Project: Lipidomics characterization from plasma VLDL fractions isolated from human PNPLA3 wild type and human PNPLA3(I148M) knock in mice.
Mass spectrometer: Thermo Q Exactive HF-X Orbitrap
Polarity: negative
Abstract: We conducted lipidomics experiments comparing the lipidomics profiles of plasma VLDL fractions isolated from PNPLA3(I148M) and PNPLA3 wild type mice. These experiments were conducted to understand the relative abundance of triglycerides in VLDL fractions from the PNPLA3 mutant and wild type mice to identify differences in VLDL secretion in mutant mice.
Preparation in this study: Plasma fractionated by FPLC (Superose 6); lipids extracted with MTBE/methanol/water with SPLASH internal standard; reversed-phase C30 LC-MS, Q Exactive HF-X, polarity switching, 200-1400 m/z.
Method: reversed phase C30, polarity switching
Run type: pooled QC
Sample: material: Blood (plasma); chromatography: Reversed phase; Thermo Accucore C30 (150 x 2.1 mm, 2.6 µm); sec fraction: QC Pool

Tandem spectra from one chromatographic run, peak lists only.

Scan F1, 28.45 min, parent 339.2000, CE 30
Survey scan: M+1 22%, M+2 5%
60.967 5; 62.993 5; 66.014 5; 70.936 6; 212.068 8; 212.081 30;
339.200 100

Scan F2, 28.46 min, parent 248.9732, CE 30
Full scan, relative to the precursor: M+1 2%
247.840 1; 248.903 1; 248.943 1; 248.973 100; 249.004 1

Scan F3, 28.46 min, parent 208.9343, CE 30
112.985 100; 152.012 61; 173.947 56; 177.058 61

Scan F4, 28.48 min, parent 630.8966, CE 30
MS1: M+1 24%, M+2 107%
85.105 10; 91.921 10; 115.920 19; 166.997 10; 210.149 100; 210.164 71;
210.175 31; 210.186 11; 341.792 13; 343.213 12

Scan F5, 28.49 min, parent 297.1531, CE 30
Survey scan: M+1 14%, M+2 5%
70.088 4; 78.003 4; 145.155 3; 183.212 4; 191.951 4; 210.052 4;
238.981 4; 275.807 4; 297.153 100

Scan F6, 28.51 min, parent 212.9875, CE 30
61.987 6; 112.984 14; 118.923 11; 128.009 100; 166.993 4; 168.989 21

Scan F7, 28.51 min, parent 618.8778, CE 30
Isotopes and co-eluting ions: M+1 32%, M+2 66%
100.933 21; 115.920 27; 210.163 29; 210.183 100; 210.203 32; 210.218 24;
309.087 19; 371.804 18; 386.148 18; 507.470 19

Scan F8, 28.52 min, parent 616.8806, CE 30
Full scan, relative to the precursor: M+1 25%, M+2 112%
100.933 18; 109.987 17; 210.158 17; 210.174 37; 210.192 100; 210.196 100;
210.214 20; 335.752 19; 476.536 20

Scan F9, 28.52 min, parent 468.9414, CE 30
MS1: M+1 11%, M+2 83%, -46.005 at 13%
96.105 24; 97.116 25; 210.844 100; 210.862 37; 368.879 32; 406.157 28;
423.322 29

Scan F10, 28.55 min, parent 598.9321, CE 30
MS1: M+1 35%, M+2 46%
100.932 10; 163.191 9; 210.236 28; 210.255 100; 210.266 30; 295.278 8;
423.333 9; 427.304 9; 456.821 10; 491.792 9

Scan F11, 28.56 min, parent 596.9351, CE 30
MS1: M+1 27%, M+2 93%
57.923 79; 162.169 86; 174.870 89; 178.048 89; 235.129 89; 297.847 100;
371.922 81; 384.072 89; 410.468 93; 500.043 88

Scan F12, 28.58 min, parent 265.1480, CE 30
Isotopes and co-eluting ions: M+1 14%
96.959 18; 115.881 10; 133.136 12; 167.906 12; 265.148 100

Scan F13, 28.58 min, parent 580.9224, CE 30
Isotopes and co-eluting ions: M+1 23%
53.993 82; 144.850 88; 158.029 96; 188.226 97; 199.875 95; 346.938 100;
353.746 100; 374.778 93; 429.449 94

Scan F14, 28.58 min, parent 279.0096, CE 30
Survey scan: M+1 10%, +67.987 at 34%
54.999 8; 58.008 8; 112.135 10; 127.020 8; 128.009 100; 213.992 25;
214.005 26; 219.985 10; 232.924 12

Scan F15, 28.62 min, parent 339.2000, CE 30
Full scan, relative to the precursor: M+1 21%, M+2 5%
182.206 6; 210.187 11; 210.202 42; 210.213 45; 210.225 8; 212.049 5;
212.066 11; 212.090 10; 253.907 5; 339.200 100

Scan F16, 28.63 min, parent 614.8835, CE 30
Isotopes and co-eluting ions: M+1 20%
57.898 62; 95.882 74; 179.861 77; 231.061 87; 236.216 79; 278.226 72;
507.246 67; 600.844 100

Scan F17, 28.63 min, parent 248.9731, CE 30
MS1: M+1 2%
248.900 1; 248.943 1; 248.949 1; 248.973 100; 249.003 1

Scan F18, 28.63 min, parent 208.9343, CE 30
50.871 59; 55.498 58; 56.030 60; 57.165 62; 65.691 77; 69.825 64;
104.713 60; 112.985 100; 119.494 60; 195.657 58

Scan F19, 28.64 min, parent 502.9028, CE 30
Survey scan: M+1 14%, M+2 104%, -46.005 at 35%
57.942 74; 110.927 71; 200.228 72; 310.296 100

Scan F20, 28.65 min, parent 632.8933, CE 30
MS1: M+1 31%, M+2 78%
73.988 9; 85.983 9; 115.920 15; 197.975 8; 201.190 8; 210.165 57;
210.178 100; 210.187 17; 214.132 10; 475.965 9

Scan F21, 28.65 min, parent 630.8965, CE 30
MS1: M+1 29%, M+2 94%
83.101 77; 95.998 79; 100.933 100; 187.901 74; 215.150 91; 244.150 83;
264.997 76; 278.345 82; 381.688 100; 514.353 77

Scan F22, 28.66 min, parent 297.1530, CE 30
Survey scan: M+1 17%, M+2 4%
63.200 3; 74.302 3; 111.881 4; 210.543 27; 210.554 23; 210.569 5;
212.704 5; 212.711 5; 226.321 4; 297.153 100

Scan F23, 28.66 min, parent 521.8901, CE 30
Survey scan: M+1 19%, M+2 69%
60.993 82; 61.987 92; 115.018 83; 169.873 92; 212.832 79; 247.157 87;
263.183 88; 328.708 80; 397.375 100; 416.391 94

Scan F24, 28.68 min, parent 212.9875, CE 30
61.987 4; 68.995 5; 89.992 3; 112.985 19; 118.923 10; 128.009 100;
165.137 3; 166.993 7; 168.989 21

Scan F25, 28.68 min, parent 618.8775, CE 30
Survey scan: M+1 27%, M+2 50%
100.933 15; 115.919 22; 158.975 24; 206.212 12; 210.166 20; 210.178 82;
210.193 100; 210.206 23; 453.319 14; 600.737 13

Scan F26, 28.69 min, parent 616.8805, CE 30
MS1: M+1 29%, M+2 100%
100.933 19; 115.920 28; 158.974 29; 210.176 41; 210.194 100; 210.213 28;
269.874 15; 300.705 16; 333.176 17; 498.974 15

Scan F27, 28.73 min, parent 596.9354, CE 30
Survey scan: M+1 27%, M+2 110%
83.949 18; 100.933 24; 115.920 23; 160.056 19; 210.219 29; 210.235 100;
210.254 82; 235.741 19; 390.094 19; 415.481 19

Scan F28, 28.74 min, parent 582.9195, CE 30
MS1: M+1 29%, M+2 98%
60.019 55; 61.948 67; 98.933 58; 100.933 88; 115.920 100; 126.885 54;
216.272 55; 223.785 55; 341.414 55; 448.170 59

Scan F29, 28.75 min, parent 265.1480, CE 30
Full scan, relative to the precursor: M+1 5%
96.959 18; 169.041 7; 190.979 8; 214.178 15; 214.189 23; 265.148 100

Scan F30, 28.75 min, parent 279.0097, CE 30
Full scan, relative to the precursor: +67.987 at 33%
53.955 8; 65.072 8; 101.067 8; 128.009 100; 182.127 9; 213.023 16;
213.043 14; 232.925 16; 241.756 9; 270.753 9

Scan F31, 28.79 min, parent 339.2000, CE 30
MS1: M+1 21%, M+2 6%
74.891 5; 84.929 5; 95.862 5; 212.069 9; 212.087 15; 250.934 7;
339.200 100

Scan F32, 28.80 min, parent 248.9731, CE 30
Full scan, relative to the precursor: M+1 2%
248.943 1; 248.973 100; 248.997 1; 249.004 1; 249.046 1

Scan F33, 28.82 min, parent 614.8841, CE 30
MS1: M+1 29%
197.185 19; 210.173 23; 210.190 75; 210.210 100; 210.259 21; 229.061 20;
249.279 22; 353.960 22; 364.449 19; 411.658 20

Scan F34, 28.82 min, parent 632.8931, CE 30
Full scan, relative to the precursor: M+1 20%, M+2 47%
153.006 7; 210.173 100; 256.040 7; 477.060 7; 517.498 7

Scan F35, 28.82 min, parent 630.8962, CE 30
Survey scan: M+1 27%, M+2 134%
115.920 100; 151.115 54; 158.975 60; 169.056 59

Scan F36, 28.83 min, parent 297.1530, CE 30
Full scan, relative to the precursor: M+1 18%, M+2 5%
52.981 3; 76.983 4; 87.960 3; 89.920 3; 144.180 3; 198.071 4;
221.783 4; 232.924 4; 286.328 4; 297.153 100

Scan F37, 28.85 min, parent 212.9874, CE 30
61.987 4; 68.995 6; 107.920 3; 112.984 13; 118.923 12; 128.009 100;
166.993 4; 168.989 18; 169.123 4; 180.906 5

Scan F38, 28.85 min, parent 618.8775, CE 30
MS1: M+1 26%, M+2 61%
100.933 19; 115.920 24; 158.975 19; 210.164 14; 210.175 22; 210.190 100;
210.203 16; 210.225 9; 225.019 8; 536.065 9

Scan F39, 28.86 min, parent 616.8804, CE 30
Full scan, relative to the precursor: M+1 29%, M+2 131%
100.933 14; 115.920 27; 158.975 12; 170.028 9; 210.176 21; 210.186 24;
210.201 100; 210.214 25; 212.836 11; 346.678 11

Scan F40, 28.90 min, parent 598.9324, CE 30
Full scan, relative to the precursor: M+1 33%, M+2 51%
93.088 11; 115.919 15; 210.245 12; 210.254 74; 210.267 100; 267.336 10;
428.961 12

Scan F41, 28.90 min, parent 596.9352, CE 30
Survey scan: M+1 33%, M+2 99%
65.580 35; 179.761 35; 214.508 62; 214.520 100; 215.620 35; 246.661 38;
251.598 37; 268.839 34; 302.594 47; 407.602 35

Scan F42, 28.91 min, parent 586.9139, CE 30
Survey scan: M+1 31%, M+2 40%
117.913 74; 214.993 76; 229.007 99; 248.124 83; 318.299 74; 339.392 85;
368.175 84; 406.223 76; 449.217 100; 450.922 79

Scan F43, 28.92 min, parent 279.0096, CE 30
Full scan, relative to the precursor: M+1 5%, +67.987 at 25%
52.020 7; 128.009 100; 214.181 16; 214.193 12; 232.924 8

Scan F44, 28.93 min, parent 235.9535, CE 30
52.442 11; 58.194 11; 60.465 12; 61.987 100; 75.404 14; 84.025 13;
94.382 13; 98.203 13; 121.818 14; 214.504 41

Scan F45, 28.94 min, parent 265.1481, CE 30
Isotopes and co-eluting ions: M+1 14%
76.424 8; 96.959 15; 206.406 8; 213.280 8; 213.305 10; 214.506 27;
214.517 13; 249.942 9; 265.148 100

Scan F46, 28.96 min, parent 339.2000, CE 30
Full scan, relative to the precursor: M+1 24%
101.119 7; 103.954 6; 209.876 6; 212.083 20; 212.101 11; 234.973 7;
339.200 100

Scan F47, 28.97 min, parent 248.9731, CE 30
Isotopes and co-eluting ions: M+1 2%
248.898 1; 248.943 1; 248.973 100; 249.004 1; 249.039 1

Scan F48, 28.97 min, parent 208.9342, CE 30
76.928 54; 102.991 56; 104.054 60; 112.984 100

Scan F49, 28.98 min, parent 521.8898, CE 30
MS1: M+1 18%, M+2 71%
59.946 38; 61.987 100; 135.906 39; 156.829 44; 195.814 57; 231.045 43;
231.058 45; 248.166 43; 357.432 43

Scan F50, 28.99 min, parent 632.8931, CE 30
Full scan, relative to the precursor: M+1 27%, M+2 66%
100.933 22; 115.920 42; 135.913 21; 150.041 19; 158.975 20; 210.148 82;
210.168 100; 210.185 30; 329.899 30; 371.091 20

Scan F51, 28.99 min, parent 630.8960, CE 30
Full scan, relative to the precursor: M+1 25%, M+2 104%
99.927 19; 100.933 25; 115.920 40; 141.862 20; 210.150 56; 210.169 100;
210.189 28; 220.194 24; 388.259 22; 603.543 21

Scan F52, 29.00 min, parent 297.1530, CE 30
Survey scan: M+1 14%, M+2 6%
130.011 3; 183.955 4; 232.806 4; 297.153 100

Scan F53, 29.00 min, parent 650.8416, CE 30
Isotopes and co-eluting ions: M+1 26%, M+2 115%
51.900 62; 60.937 56; 62.084 52; 100.933 81; 115.920 100; 176.784 61;
199.074 55; 319.145 53; 426.244 65; 524.314 54
